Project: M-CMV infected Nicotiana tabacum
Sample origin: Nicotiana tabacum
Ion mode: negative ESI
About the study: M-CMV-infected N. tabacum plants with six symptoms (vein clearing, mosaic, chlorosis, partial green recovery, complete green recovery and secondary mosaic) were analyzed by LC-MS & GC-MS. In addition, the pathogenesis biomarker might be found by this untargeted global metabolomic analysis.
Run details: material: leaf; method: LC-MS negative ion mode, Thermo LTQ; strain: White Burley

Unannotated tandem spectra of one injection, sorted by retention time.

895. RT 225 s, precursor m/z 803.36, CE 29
772.42|37
771.47|100
727.44|11

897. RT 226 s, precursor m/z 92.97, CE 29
92.81|100
73.89|1
72.90|1
60.93|1
60.04|1

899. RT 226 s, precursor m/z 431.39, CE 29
270.26|5
269.17|100
160.95|70
158.95|5
142.91|6

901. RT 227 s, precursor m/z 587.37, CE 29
570.44|4
569.24|13
432.33|10
431.26|46
418.19|20
417.21|100
187.06|10

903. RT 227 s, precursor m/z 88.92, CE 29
88.72|100
74.88|1

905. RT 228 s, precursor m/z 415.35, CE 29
313.00|7
252.94|6
235.07|5
186.00|4
178.89|11
160.88|100
159.01|9
142.92|9

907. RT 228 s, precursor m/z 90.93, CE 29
90.68|100
71.90|1

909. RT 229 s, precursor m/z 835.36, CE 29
804.35|12
803.34|100
771.40|21

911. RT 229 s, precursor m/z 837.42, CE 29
805.34|10
804.37|41
803.37|100
772.45|8
771.44|14

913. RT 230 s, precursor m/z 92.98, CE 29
92.70|100
91.77|3

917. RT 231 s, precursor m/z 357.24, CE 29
241.98|8
240.86|100
237.12|4

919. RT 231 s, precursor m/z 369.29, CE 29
178.89|100
160.92|13
142.91|12
118.87|8
112.86|8

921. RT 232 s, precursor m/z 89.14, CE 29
74.92|100

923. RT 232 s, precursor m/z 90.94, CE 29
90.69|100
90.08|11

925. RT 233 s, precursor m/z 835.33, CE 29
804.43|24
803.33|100
772.38|11
771.33|33
727.43|5
712.31|5

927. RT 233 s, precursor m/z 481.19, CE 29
450.18|7
449.09|39
308.12|4
307.07|30
275.00|7
173.92|5
172.96|100

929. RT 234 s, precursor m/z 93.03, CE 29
92.79|100
72.96|1

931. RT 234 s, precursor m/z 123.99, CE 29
123.85|46
104.80|4
90.72|10
79.70|57
79.02|15
61.66|100

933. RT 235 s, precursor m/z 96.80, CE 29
96.84|100
52.68|3

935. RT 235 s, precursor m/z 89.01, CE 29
88.83|100
87.89|9

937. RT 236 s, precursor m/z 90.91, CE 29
90.82|100
75.93|1

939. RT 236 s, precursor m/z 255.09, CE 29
255.20|100
241.94|8
240.13|32
237.22|60
225.98|16
224.95|10
223.00|14
213.27|11
212.03|36
211.07|41
209.90|14
209.13|11
193.00|12
158.94|10

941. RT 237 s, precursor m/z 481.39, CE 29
450.26|20
449.19|100
307.09|9
275.05|9
172.84|5

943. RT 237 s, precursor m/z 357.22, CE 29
241.93|6
240.93|100

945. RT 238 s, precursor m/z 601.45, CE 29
583.33|7
432.40|18
431.28|100
187.00|7

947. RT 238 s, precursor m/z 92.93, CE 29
92.89|100
92.28|14

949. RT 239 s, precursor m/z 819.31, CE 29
788.41|7
787.39|35
775.49|13
697.42|13
696.37|24
518.31|7
517.24|100
301.18|10
257.18|4

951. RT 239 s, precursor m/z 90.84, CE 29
90.81|100
75.90|1
73.06|1
59.96|1

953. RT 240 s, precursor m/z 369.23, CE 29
178.73|100
160.88|19
142.95|15
118.77|10
112.88|10

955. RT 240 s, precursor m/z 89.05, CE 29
88.74|100
70.90|1

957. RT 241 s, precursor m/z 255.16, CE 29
255.26|93
247.14|11
238.24|32
237.05|47
236.13|29
222.98|25
222.08|9
213.10|18
212.05|14
211.11|18
210.31|36
195.06|11
193.03|10
124.84|100

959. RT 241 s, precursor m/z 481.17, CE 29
450.23|10
449.26|100

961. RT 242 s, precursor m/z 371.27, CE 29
341.23|4
208.99|27
160.96|100
158.89|10
142.87|8
112.88|11

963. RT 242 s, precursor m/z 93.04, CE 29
92.81|100
91.91|3

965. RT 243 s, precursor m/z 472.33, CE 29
455.30|4
454.20|11
428.45|10
358.31|18
357.20|100
356.22|42

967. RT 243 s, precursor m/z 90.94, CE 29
90.69|100
89.94|9

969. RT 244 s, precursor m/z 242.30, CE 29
226.03|15
225.00|100
181.96|8
181.00|63

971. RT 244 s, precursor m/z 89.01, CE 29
88.75|100
87.83|6

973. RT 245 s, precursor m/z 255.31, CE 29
255.27|100
237.13|33
228.13|29
226.55|7
222.95|14
212.07|15
210.94|17
209.04|7
194.93|12
193.06|10
186.20|6
184.20|5
161.05|6
124.88|7

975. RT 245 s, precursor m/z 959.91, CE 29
949.13|23
944.10|100
943.22|15
940.59|30
927.98|32
908.48|22
901.42|28
849.85|19
843.11|32
837.95|16
805.35|37
713.10|16
671.10|17
657.86|21

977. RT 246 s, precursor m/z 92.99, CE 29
92.74|100

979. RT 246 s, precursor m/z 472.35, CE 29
455.30|5
454.27|14
428.43|12
358.36|21
357.25|100
356.23|40

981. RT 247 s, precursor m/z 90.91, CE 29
90.74|100
89.94|9

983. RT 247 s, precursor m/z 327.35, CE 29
310.31|8
309.30|34
292.23|16
291.12|82
247.08|9
239.11|21
230.16|14
229.10|100
221.05|16
210.95|48
209.10|11
201.03|9
171.99|9
170.95|75

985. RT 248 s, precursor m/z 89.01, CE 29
88.76|100
70.91|1

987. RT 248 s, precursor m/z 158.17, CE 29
158.09|100
156.99|5

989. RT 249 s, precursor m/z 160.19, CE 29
160.08|12
159.10|100

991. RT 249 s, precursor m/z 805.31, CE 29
774.41|18
773.37|100
682.23|4

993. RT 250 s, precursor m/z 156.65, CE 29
157.02|100
156.07|15

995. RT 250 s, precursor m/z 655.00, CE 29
327.20|100

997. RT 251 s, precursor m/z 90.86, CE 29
90.75|100
76.88|1
70.91|1
58.90|1

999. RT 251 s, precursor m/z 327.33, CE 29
309.19|27
292.23|11
291.15|60
273.24|5
247.15|6
239.12|16
230.06|12
229.12|100
221.01|16
212.13|5
210.96|47
209.01|17
193.12|6
171.01|32

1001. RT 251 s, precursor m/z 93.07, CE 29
92.81|100
72.99|1

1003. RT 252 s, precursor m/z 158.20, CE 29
158.09|100
157.36|29

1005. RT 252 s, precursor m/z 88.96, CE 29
88.75|100
70.93|1

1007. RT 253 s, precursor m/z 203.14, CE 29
203.08|24
156.94|29
74.82|100
72.86|15

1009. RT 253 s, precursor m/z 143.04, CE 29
142.91|100
125.01|1
114.90|1
112.90|1
98.60|2

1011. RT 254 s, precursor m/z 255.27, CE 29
255.34|100
249.01|6
238.04|9
237.09|19
235.90|7
228.16|11
224.91|7
212.20|10
211.22|48
210.58|29
191.14|7
153.12|5
124.87|6
80.87|7

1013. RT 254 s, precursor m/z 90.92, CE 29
90.69|100
88.91|1

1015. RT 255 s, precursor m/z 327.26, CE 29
310.29|17
309.26|100
308.35|27
292.18|15
291.19|87
273.09|17
241.15|11
239.13|16
229.10|74
221.15|15
211.05|50
200.97|20
183.00|14
170.97|90

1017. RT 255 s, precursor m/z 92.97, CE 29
92.80|100
73.94|1
72.95|1

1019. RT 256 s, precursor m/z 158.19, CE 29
158.09|100
157.07|14

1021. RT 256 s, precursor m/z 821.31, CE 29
789.32|4
747.36|100

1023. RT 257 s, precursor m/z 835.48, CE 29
804.42|38
803.44|100
802.30|5
772.46|10
771.46|21
713.35|5
712.26|13

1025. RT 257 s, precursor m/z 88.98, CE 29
88.80|100
70.96|1

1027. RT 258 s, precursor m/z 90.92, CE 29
90.68|100
88.93|1
71.97|1
70.99|1

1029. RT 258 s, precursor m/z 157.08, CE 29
157.24|100
142.90|1
139.85|1
139.03|1
138.17|1
115.87|1
113.90|1
113.06|1
111.97|1
111.05|1
97.96|1
96.92|1
93.89|1
89.10|1

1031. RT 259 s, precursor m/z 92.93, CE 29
92.78|100
91.84|4

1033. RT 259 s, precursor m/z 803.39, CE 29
772.50|41
771.44|100
728.52|4
727.47|8

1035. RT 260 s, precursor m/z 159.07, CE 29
159.05|100
114.84|26

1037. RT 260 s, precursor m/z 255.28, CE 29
255.18|100
241.08|15
239.83|7
238.13|12
237.17|35
236.51|10
227.84|42
226.09|8
219.87|9
212.17|8
211.18|24
210.51|12
193.22|8
190.94|7

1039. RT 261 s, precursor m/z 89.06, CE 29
88.79|100
87.77|6

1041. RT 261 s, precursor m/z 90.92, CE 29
90.85|100
89.95|10

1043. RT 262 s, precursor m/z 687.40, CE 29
670.44|33
669.34|100
651.55|15
625.35|18
525.35|6
478.40|10
477.34|56
459.22|14
407.36|18
389.27|13
253.21|4
241.22|5
209.11|26
197.01|8

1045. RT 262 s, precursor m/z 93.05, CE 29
92.79|100
72.91|1

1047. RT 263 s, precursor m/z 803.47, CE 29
772.41|39
771.49|100
727.39|5

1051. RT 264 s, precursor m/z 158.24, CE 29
158.08|100
157.13|19

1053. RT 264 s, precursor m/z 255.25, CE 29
255.12|100
239.19|7
238.01|9
237.18|17
236.01|12
227.93|4
222.95|3
218.83|5
211.16|20
192.87|7
192.11|4
183.14|3
171.10|5
111.61|6

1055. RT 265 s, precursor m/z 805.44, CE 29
773.34|13
772.37|50
771.44|100

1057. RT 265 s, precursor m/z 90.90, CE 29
90.67|100
89.95|11

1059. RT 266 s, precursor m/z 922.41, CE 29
913.19|44
903.80|20
891.95|44
891.08|100
890.05|18
889.37|30
825.50|25
811.70|27
803.24|34
754.65|17
715.67|65
713.52|17
669.19|17
275.22|24

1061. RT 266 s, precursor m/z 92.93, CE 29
92.81|100
72.92|1

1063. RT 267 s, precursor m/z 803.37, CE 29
772.35|20
771.38|100

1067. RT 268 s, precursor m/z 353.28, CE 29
335.28|6
310.28|8
309.19|93
291.18|11
239.10|5
221.12|11
203.05|4
195.99|5
194.90|100
177.04|4
153.06|5
151.07|9
136.99|19
124.97|87

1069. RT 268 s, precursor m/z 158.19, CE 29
158.10|100
157.07|23

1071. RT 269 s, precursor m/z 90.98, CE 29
90.72|100
88.88|1
58.96|1

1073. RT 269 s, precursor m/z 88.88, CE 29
88.76|100
70.95|1
58.94|1

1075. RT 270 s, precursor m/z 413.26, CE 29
242.07|4
160.92|100
158.87|5
142.95|5

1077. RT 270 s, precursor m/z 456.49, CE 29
438.21|7
413.37|9
412.41|43
395.03|5
342.30|20
341.20|100
340.25|46
297.23|12
131.87|5

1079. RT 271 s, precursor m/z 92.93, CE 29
92.79|100
73.96|1

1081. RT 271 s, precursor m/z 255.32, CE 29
255.22|100
236.87|21
227.11|14
224.99|5
212.99|5
211.96|8
210.89|15
209.32|6
197.03|5
193.01|7
186.78|6
183.14|7
164.64|4
110.80|7
